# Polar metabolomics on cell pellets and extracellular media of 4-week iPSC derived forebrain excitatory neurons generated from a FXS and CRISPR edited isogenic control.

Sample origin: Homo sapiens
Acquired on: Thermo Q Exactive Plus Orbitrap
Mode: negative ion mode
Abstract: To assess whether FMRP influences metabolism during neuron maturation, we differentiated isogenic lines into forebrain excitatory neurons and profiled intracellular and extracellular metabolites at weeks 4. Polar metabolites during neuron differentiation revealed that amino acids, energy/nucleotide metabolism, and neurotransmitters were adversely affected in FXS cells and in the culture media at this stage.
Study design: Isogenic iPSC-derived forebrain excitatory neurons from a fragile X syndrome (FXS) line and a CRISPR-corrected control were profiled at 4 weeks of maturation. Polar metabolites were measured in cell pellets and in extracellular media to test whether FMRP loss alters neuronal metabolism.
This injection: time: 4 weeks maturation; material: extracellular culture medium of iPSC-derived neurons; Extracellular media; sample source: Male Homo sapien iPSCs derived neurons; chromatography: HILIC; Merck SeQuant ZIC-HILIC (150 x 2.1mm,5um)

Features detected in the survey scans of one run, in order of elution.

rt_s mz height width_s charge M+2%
377 244.084 1.4e5 4 - -
377 267.100 1.4e5 4 - -
377 222.078 1.3e5 3 - -
377 254.105 1.3e5 4 - -
377 249.089 1.2e5 4 - -
377 118.050 1.1e5 32 - -
377 131.060 1.1e5 6 - -
377 238.085 1.0e5 3 - -
377 187.081 1.0e5 9 - -
377 294.111 1.0e5 4 - -
379 185.154 1.1e5 40 - -
380 116.066 5.1e5 7 - -
382 146.035 8.9e5 11 - -
382 149.046 8.9e5 17 - -
382 173.046 8.8e5 13 - -
382 108.019 8.8e5 17 - -
382 82.040 8.8e5 11 - -
382 125.034 7.8e5 16 - -
382 184.062 7.7e5 11 - -
382 119.024 7.5e5 17 - -
382 173.082 7.5e5 17 - -
382 216.089 7.3e5 11 - -
382 116.066 7.3e5 7 - -
382 116.024 7.2e5 10 - -
382 210.078 7.0e5 11 - -
382 133.040 7.0e5 17 - -
382 201.078 6.5e5 17 - -
382 190.073 6.4e5 17 - -
382 185.082 6.2e5 17 - -
382 225.089 6.1e5 3 - -
382 158.046 6.0e5 13 - -
382 214.073 5.9e5 21 - -
382 183.067 5.8e5 17 - -
382 200.094 5.8e5 13 - -
382 213.089 5.6e5 40 - -
382 138.030 5.6e5 16 - -
382 155.035 5.6e5 7 - -
382 150.030 5.5e5 11 - -
382 188.057 5.4e5 11 - -
382 228.089 5.4e5 3 1 -
382 164.046 5.3e5 17 - -
382 156.056 5.3e5 9 - -
382 174.066 5.3e5 13 - -
382 200.057 5.2e5 6 - -
382 196.062 5.1e5 13 - -
382 212.094 4.9e5 19 - -
382 89.013 4.8e5 9 - -
382 178.061 4.8e5 11 - -
382 123.019 4.7e5 14 - -
382 158.035 4.7e5 9 - -
382 96.055 4.6e5 20 - -
382 158.071 4.3e5 9 - -
382 120.019 4.3e5 16 - -
382 203.093 4.1e5 19 - -
382 174.078 4.1e5 17 - -
382 164.082 4.0e5 17 - -
382 211.073 4.0e5 13 - -
382 162.078 4.0e5 9 - -
382 151.050 3.9e5 13 - -
382 135.030 3.9e5 17 - -
382 191.093 3.8e5 19 - -
382 243.100 3.8e5 3 - -
382 239.105 3.7e5 3 - -
382 142.040 3.7e5 13 - -
382 169.051 3.7e5 16 - -
382 76.003 3.7e5 14 - -
382 165.077 3.7e5 20 - -
382 182.047 3.7e5 6 - -
382 147.030 3.6e5 11 - -
382 172.051 3.6e5 9 - -
382 205.073 3.4e5 11 - -
382 159.030 3.4e5 13 - -
382 135.019 3.3e5 11 - -
382 160.062 3.3e5 14 - -
382 176.082 3.3e5 16 - -
382 232.084 3.1e5 3 - -
382 226.073 3.0e5 3 - -
382 242.104 3.0e5 3 - -
382 199.062 2.8e5 16 - -
382 255.100 2.8e5 4 - -
382 176.057 2.7e5 10 - -
382 217.072 2.7e5 19 - -
382 199.073 2.7e5 17 - -
382 229.084 2.6e5 3 - -
382 151.061 2.6e5 17 - -
382 162.030 2.6e5 11 - -
382 241.084 2.5e5 3 - -
382 224.094 2.5e5 4 - -
382 190.062 2.4e5 7 - -
382 230.068 2.4e5 3 - -
382 257.116 2.4e5 3 - -
382 240.089 2.4e5 3 - -
382 100.003 2.4e5 11 - -
382 170.046 2.4e5 11 - -
382 253.084 2.4e5 4 - -
382 220.083 2.4e5 3 - -
382 144.019 2.3e5 6 - -
382 251.105 2.3e5 4 - -
382 227.105 2.3e5 4 - -
382 212.057 2.3e5 10 - -
382 244.084 2.2e5 4 - -
382 264.100 2.1e5 4 - -
382 115.029 2.1e5 17 - -
382 218.104 2.0e5 7 - -
382 149.035 2.0e5 17 - -
382 201.089 2.0e5 10 - -
382 189.041 2.0e5 11 - -
382 223.073 2.0e5 3 - -
382 282.111 2.0e5 4 - -
382 218.068 1.9e5 26 - -
382 267.100 1.9e5 6 - -
382 271.095 1.9e5 3 - -
382 266.116 1.8e5 3 - -
382 100.998 1.8e5 7 - -
382 269.116 1.8e5 4 - -
382 109.003 1.7e5 4 - -
382 252.100 1.7e5 3 - -
382 222.078 1.6e5 3 - -
382 227.068 1.6e5 3 - -
382 246.100 1.6e5 6 - -
382 226.109 1.5e5 3 - -
382 174.030 1.5e5 13 - -
382 84.027 1.5e5 10 - -
382 281.116 1.5e5 4 - -
382 256.084 1.5e5 3 - -
382 182.056 1.4e5 11 - -
382 273.111 1.4e5 4 - -
382 283.095 1.4e5 4 - -
382 238.085 1.4e5 4 - -
382 238.074 1.4e5 4 - -
382 259.095 1.3e5 3 - -
382 126.030 1.3e5 33 - -
382 167.045 1.3e5 9 - -
382 278.116 1.3e5 4 - -
382 242.068 1.3e5 4 - -
382 234.099 1.3e5 3 - -
382 231.089 1.3e5 3 - -
382 254.105 1.2e5 4 - -
382 244.120 1.2e5 4 - -
382 260.116 1.2e5 4 - -
382 226.085 1.2e5 4 - -
382 284.127 1.2e5 4 - -
382 296.127 1.2e5 4 - -
382 258.100 1.2e5 3 - -
382 253.121 1.1e5 3 - -
382 168.077 1.1e5 9 - -
382 239.069 1.1e5 4 - -
382 235.074 1.1e5 4 - -
382 227.093 1.1e5 3 - -
382 252.090 1.1e5 4 - -
382 285.111 1.1e5 4 - -
382 270.111 1.0e5 9 - -
382 235.083 1.0e5 4 - -
382 256.095 1.0e5 4 - -
382 254.116 1.0e5 4 - -
382 270.100 1.0e5 4 - -
382 283.132 1.0e5 4 - -
382 276.101 1.0e5 4 - -
382 245.116 9.8e4 4 - -
382 229.073 9.8e4 7 - -
382 250.085 9.7e4 4 - -
383 255.133 5.3e5 10 - -
383 235.121 2.9e5 63 - -
383 208.934 2.0e5 31 - -
383 290.037 1.9e5 14 - -
383 262.029 1.9e5 11 - -
383 234.041 1.1e5 7 - -
385 117.068 4.8e5 9 - -
385 156.063 2.1e5 13 - -
385 187.097 1.7e5 19 - -
385 142.086 1.3e5 37 - -
386 138.066 7.4e5 16 - -
386 94.003 5.9e5 10 - -
386 114.019 5.9e5 16 - -
386 152.046 5.3e5 16 - -
386 117.019 4.4e5 9 - -
386 135.067 3.5e5 19 - -
386 137.046 3.3e5 13 - -
386 76.987 3.1e5 10 - -
386 146.054 3.1e5 40 - -
386 104.024 3.0e5 13 - -
386 243.100 2.6e5 4 - -
386 121.087 2.5e5 13 - -
386 188.093 2.2e5 6 - -
386 72.008 1.9e5 14 - -
386 153.030 1.9e5 40 - -
386 94.040 1.8e5 17 - -
386 140.071 1.8e5 44 - -
386 149.054 1.7e5 11 - -
386 141.066 1.6e5 40 - -
386 252.100 1.5e5 5 - -
386 144.066 1.5e5 27 - -
386 137.071 1.5e5 19 - -
386 137.054 1.5e5 9 - -
386 106.048 1.3e5 10 - -
386 72.992 1.3e5 9 - -
386 231.100 1.1e5 5 - -
386 248.079 1.1e5 4 - -
386 139.061 1.0e5 6 - -
387 122.975 7.2e5 53 - -
